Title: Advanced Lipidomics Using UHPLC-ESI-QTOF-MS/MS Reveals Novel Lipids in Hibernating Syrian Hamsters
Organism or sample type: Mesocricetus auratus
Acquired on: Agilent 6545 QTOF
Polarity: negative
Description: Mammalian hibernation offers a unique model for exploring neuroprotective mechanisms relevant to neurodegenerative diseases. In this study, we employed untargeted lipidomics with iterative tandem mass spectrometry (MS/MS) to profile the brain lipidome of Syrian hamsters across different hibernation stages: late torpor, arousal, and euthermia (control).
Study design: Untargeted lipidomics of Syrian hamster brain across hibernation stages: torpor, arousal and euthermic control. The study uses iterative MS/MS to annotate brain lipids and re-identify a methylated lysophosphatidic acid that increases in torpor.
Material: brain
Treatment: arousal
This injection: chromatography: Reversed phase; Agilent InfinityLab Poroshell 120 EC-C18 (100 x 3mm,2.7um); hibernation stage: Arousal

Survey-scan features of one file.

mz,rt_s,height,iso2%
563.541,750,7.8e2,-
242.965,750,1.1e3,-
341.198,750,9.0e2,-
751.567,751,2.6e3,-
259.998,751,8.1e2,-
715.618,751,7.9e2,-
743.620,752,2.1e3,-
1471.960,752,2.1e3,-
482.297,752,1.9e3,-
470.300,752,1.4e3,-
1449.978,752,3.0e3,-
705.601,752,1.9e3,-
445.254,752,1.0e3,-
779.590,753,6.0e3,-
1579.977,753,7.7e2,-
1475.994,753,3.0e3,-
1497.975,753,2.4e3,-
901.696,753,8.8e2,-
1479.004,753,7.7e2,-
1399.962,754,1.5e3,38
635.596,754,1.1e3,-
749.631,754,1.0e3,-
583.545,754,1.0e3,-
455.277,754,3.5e3,-
1421.943,754,1.0e3,-
697.601,754,9.3e2,-
698.607,754,7.9e2,-
723.613,755,2.7e3,-
1425.979,755,2.7e3,42
1447.961,755,1.8e3,-
171.138,756,1.4e3,-
780.707,756,2.5e3,-
1451.993,756,2.0e3,55
686.620,756,1.5e3,-
756.661,756,1.2e3,-
783.683,756,9.8e2,-
784.696,756,9.7e2,-
764.638,756,8.7e2,-
807.670,757,2.2e3,-
713.641,757,2.2e3,-
